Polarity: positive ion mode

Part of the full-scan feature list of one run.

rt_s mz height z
348 578.278 2.3e3 1
348 267.139 2.3e3 -
348 240.267 2.2e3 -
348 266.641 7.3e3 -
348 242.282 5.9e3 -
348 282.903 4.2e3 -
348 374.323 2.2e3 -
348 240.965 2.1e3 -
349 478.291 7.9e3 1
349 606.552 2.4e3 -
349 125.087 2.9e3 -
349 216.086 2.0e3 -
350 255.193 1.1e4 1
350 229.139 2.8e3 -
350 218.908 2.0e3 -
350 413.272 1.9e3 -
350 282.907 4.4e3 -
350 236.999 2.8e3 -
350 304.301 9.9e3 1
350 258.278 7.0e3 1
351 761.592 4.9e3 -
351 277.236 3.1e3 -
351 528.130 2.7e3 -
351 215.921 2.4e3 -
351 787.603 2.2e3 -
351 260.925 2.1e3 -
351 245.914 2.1e3 -
351 112.006 2.0e3 -
352 321.262 1.1e4 1
352 527.131 1.0e4 1
352 325.198 2.6e3 -
352 256.299 4.2e3 -
352 452.275 2.4e3 -
353 256.263 5.2e3 -
353 282.903 4.4e3 -
353 437.192 2.9e3 -
353 302.305 8.0e3 1
353 284.292 2.3e3 -
354 146.979 2.6e3 -
354 391.243 4.8e3 1
354 361.272 4.6e3 1
354 167.549 3.3e3 -
354 284.295 2.1e3 -
354 299.898 2.1e3 -
354 497.197 1.9e3 -
354 370.356 4.1e3 -
354 279.650 3.5e3 -
355 279.647 3.9e3 -
355 784.581 2.1e3 -
355 245.917 2.1e3 -
355 273.955 3.6e3 -
355 257.979 3.2e3 -
355 344.312 2.9e3 -
355 606.551 2.5e3 -
355 216.083 2.0e3 -
355 491.245 5.0e3 -
355 291.646 3.4e3 2
355 359.241 2.3e3 -
356 544.337 1.1e4 1
356 257.975 3.8e3 -
356 246.125 3.2e3 -
356 413.269 2.0e3 -
356 291.196 3.7e3 -
356 168.026 2.9e3 -
356 400.272 2.1e3 -
356 442.352 3.8e3 1
356 229.142 3.0e3 -
357 577.518 1.9e3 -
357 482.324 1.1e4 1
357 475.279 3.5e3 1
357 219.899 2.6e3 -
357 260.641 2.1e3 -
358 239.969 9.9e3 -
358 282.903 4.5e3 1
358 217.107 3.2e3 -
358 341.304 2.8e3 1
358 260.638 2.3e3 -
358 526.291 1.3e4 1
358 245.914 2.3e3 -
358 61.008 6.2e3 -
358 570.285 2.2e3 -
359 73.532 3.7e3 -
359 400.273 2.2e3 2
359 570.276 2.2e3 -
359 522.277 4.3e3 1
359 603.290 2.3e3 -
359 546.281 1.0e4 1
359 568.336 5.1e3 1
359 337.275 3.3e3 -
359 584.228 2.1e3 1
360 540.241 1.0e4 1
360 473.195 5.0e3 -
360 516.239 4.3e3 -
360 262.633 1.9e3 -
360 479.185 1.2e4 1
360 497.197 1.1e4 1
360 270.622 1.0e4 -
360 361.271 4.8e3 1
360 484.279 4.7e3 1
360 258.623 4.0e3 -
360 500.276 3.8e3 1
360 525.274 3.1e3 -
360 271.127 2.5e3 -
360 216.086 2.1e3 -
360 258.130 2.0e3 -
361 151.035 7.5e3 -
361 273.955 6.8e3 -
361 319.198 5.6e3 -
361 229.142 3.4e3 -
361 343.196 2.2e3 -
361 199.942 2.0e3 -
361 566.322 1.1e4 -
361 333.622 3.2e3 2
361 177.954 2.5e3 -
361 604.292 8.3e3 1
361 628.290 5.0e3 1
361 321.622 4.2e3 -
361 437.372 3.3e3 -
361 229.139 3.2e3 -
361 431.313 3.0e3 1
361 621.281 2.7e3 1
361 391.243 2.7e3 -
361 283.657 2.2e3 -
361 520.575 1.9e3 -
362 271.656 3.0e3 -
362 354.283 3.4e3 -
362 147.037 2.7e3 -
362 327.076 3.6e3 1
363 436.283 4.2e3 -
363 257.979 3.4e3 -
363 313.233 2.0e3 -
364 125.086 3.1e3 -
364 414.758 2.0e3 -
364 289.153 2.7e3 -
364 272.933 8.6e3 -
364 240.968 1.9e3 -
364 257.975 3.8e3 -
364 261.110 2.6e3 -
365 435.286 1.0e4 -
365 260.925 1.9e3 -
365 233.077 1.9e3 -
365 245.914 2.4e3 -
365 299.892 2.1e3 -
366 168.023 3.1e3 -
366 266.247 2.0e3 -
366 272.933 8.2e3 -
366 225.911 3.8e3 -
366 330.335 1.1e4 1
366 111.010 1.9e3 -
366 466.291 1.9e3 -
367 386.326 4.8e3 1
367 448.340 7.9e3 1
367 235.169 5.7e3 -
367 790.556 3.4e3 -
367 414.757 2.1e3 -
367 148.087 1.9e3 -
367 289.926 1.9e3 -
368 508.340 4.5e3 1
369 332.332 4.5e3 1
369 572.299 2.8e3 1
369 313.273 5.3e3 1
369 246.626 2.1e3 -
369 365.133 2.0e3 -
369 476.279 1.9e3 -
369 454.295 6.4e3 -
369 319.222 2.7e3 -
369 365.139 2.2e3 1
369 216.083 2.1e3 -
369 788.618 1.9e3 -
370 570.354 4.4e3 1
370 169.045 4.2e3 -
370 359.237 2.3e3 -
370 279.233 1.2e4 1
370 462.297 3.8e3 -
370 125.087 3.3e3 -
370 412.777 2.2e3 -
370 518.322 1.2e4 1
370 580.293 6.9e3 1
370 759.571 2.6e3 -
370 597.281 2.2e3 1
370 266.935 2.0e3 -
371 309.621 3.7e3 -
371 216.089 2.1e3 -
371 217.104 3.9e3 -
371 495.339 2.0e3 2
371 276.650 1.9e3 -
372 359.242 2.1e3 -
372 301.075 4.2e3 -
372 475.215 3.9e3 -
372 928.616 3.2e3 1
372 249.918 2.0e3 -
373 473.328 4.1e3 2
373 758.568 6.2e3 -
373 259.631 5.4e3 -
373 219.899 2.2e3 -
373 889.545 2.1e3 1
373 451.313 6.0e3 2
373 453.790 3.1e3 -
373 240.965 1.9e3 -
374 884.590 1.1e4 1
374 216.950 3.4e3 -
374 215.924 2.3e3 -
374 442.801 3.0e3 2
374 332.330 1.1e4 -
374 504.309 6.1e3 1
374 845.521 5.5e3 1
374 429.300 4.4e3 2
374 257.975 3.3e3 -
374 229.142 3.2e3 -
374 431.778 3.2e3 2
374 420.786 2.6e3 2
374 412.339 2.3e3 -
374 371.764 2.1e3 -
375 603.529 2.7e3 -
375 413.271 2.5e3 -
375 215.921 2.1e3 -
375 245.917 2.1e3 -
375 398.767 2.0e3 -
375 256.954 3.4e3 -
375 333.334 2.9e3 -
375 409.231 2.5e3 -
375 219.896 2.2e3 -
375 387.223 3.1e3 2
376 548.297 6.8e3 1
376 303.232 3.4e3 -
376 546.354 1.2e4 1
376 735.486 4.0e3 -
376 773.443 4.0e3 1
376 752.795 3.2e3 -
376 292.653 3.0e3 -
376 780.547 2.7e3 1
376 223.987 1.9e3 -
376 387.218 2.6e3 2
376 297.261 2.5e3 -
377 708.760 1.2e4 -
377 691.462 7.9e3 -
377 729.416 7.1e3 1
377 270.208 5.8e3 1
377 336.309 5.5e3 -
377 255.628 3.7e3 -
377 380.336 3.4e3 -
377 329.208 3.2e3 -
377 246.623 1.2e4 2
377 492.241 1.1e4 1
377 449.198 5.9e3 -
377 736.517 3.2e3 1
377 125.083 3.1e3 -
377 400.271 2.7e3 -
377 490.223 2.3e3 -
377 352.305 2.2e3 -
377 405.256 2.0e3 -
377 167.549 3.0e3 -
378 692.485 4.9e3 1
378 105.109 4.4e3 -
378 343.195 4.2e3 2
378 366.132 1.9e3 -
378 685.391 9.8e3 1
378 494.290 5.3e3 2
378 177.957 4.6e3 -
378 526.299 3.1e3 2
378 258.130 2.9e3 -
378 570.269 2.5e3 -
378 297.149 2.2e3 -
378 327.121 2.0e3 -
379 534.296 1.3e4 -
379 564.315 8.3e3 1
379 496.859 7.0e3 -
379 289.174 4.4e3 -
379 602.273 3.8e3 -
379 524.299 3.5e3 -
379 665.256 3.3e3 1
379 507.321 3.2e3 2
379 535.291 3.1e3 -
379 586.300 2.9e3 1
379 664.246 2.6e3 -
379 374.186 2.5e3 2
379 595.260 2.2e3 -
379 557.794 2.0e3 2
379 641.365 1.2e4 1
379 459.246 1.1e4 1
379 301.635 9.1e3 2
379 603.296 6.9e3 1
379 648.455 6.0e3 -
379 280.174 5.2e3 -
379 321.182 4.4e3 2
379 289.177 4.3e3 -
379 318.119 4.2e3 -
379 502.347 4.1e3 -
379 473.371 3.9e3 -
379 518.555 3.8e3 -
379 586.307 2.9e3 1
379 649.471 2.0e3 -
379 321.682 1.9e3 -
379 269.647 3.3e3 -
379 475.216 2.7e3 -
380 528.311 5.4e3 1
380 366.336 2.5e3 -
380 544.337 5.2e3 1
381 299.169 5.2e3 2
381 281.158 2.9e3 -
381 560.408 1.1e4 1
381 393.261 7.7e3 1
381 365.136 1.2e4 1
381 531.266 2.0e3 -
381 547.236 2.4e3 -
381 378.234 2.0e3 -
382 255.144 3.0e3 -
382 516.384 1.2e4 -
382 509.287 1.1e4 1
382 337.271 3.6e3 -
382 493.540 3.0e3 -
382 359.205 2.8e3 -
382 399.250 9.1e3 -
382 233.190 3.4e3 -
383 435.301 8.2e3 2
383 315.180 5.6e3 -
383 449.502 4.8e3 -
383 437.198 4.2e3 -
383 266.932 2.0e3 -
383 271.151 1.0e4 1
383 465.259 7.9e3 1
383 405.462 6.7e3 -
383 356.279 6.0e3 1
383 377.209 3.9e3 -
383 227.127 3.3e3 -
383 121.064 2.8e3 -
383 573.299 2.7e3 -
383 428.332 1.2e4 1
383 400.550 1.1e4 -
383 384.288 5.9e3 -
383 257.975 3.1e3 -
384 277.216 4.7e3 1
384 436.292 2.0e3 -
384 240.965 1.9e3 -
384 216.086 1.9e3 -
384 282.903 4.1e3 -
384 371.264 5.2e3 1
384 530.326 3.5e3 -
384 173.929 2.2e3 -
384 215.927 2.1e3 -
384 389.303 2.1e3 -
384 266.929 1.9e3 -
385 256.954 3.1e3 -
385 398.764 2.4e3 -
385 753.521 2.1e3 -
386 603.537 2.3e3 -
386 498.230 4.0e3 -
386 278.604 2.6e3 -
386 470.383 2.4e3 -
386 581.255 2.1e3 -
386 216.089 2.0e3 -
387 480.530 1.0e4 -
387 435.284 5.4e3 -
387 251.642 3.6e3 -
387 463.296 3.4e3 -
387 459.240 3.1e3 -
387 437.191 3.0e3 -
387 536.228 2.7e3 -
387 441.314 3.9e3 -
387 301.605 3.2e3 -
387 459.246 3.0e3 -
387 308.293 2.0e3 -
387 586.239 1.9e3 -
387 284.330 7.6e3 1
387 475.412 3.2e3 -
387 263.237 3.1e3 -
387 384.307 2.6e3 -
387 280.098 1.9e3 -
388 520.303 5.3e3 2
388 590.330 2.9e3 1
388 457.206 2.4e3 -
388 331.127 2.3e3 -
388 272.666 6.5e3 2
388 560.309 6.2e3 1
388 289.658 5.9e3 2
388 485.261 5.5e3 1
388 541.330 3.5e3 2
388 528.363 2.1e3 -
388 322.631 9.7e3 2
388 623.298 7.0e3 -
388 499.299 5.1e3 2
388 725.553 2.8e3 1
388 239.636 2.8e3 -
388 539.237 2.6e3 1
389 438.512 1.1e4 -
389 504.344 1.0e4 1
389 433.201 9.8e3 1
389 314.642 4.4e3 2
389 456.218 3.7e3 -
389 629.315 3.6e3 1
389 258.133 3.0e3 -
389 474.228 3.0e3 -
389 257.598 2.2e3 -
389 417.234 1.9e3 -
389 260.658 5.6e3 -
389 400.304 5.5e3 -
389 506.281 4.7e3 -
389 239.126 4.6e3 -
389 266.284 4.1e3 -
389 389.266 4.1e3 -
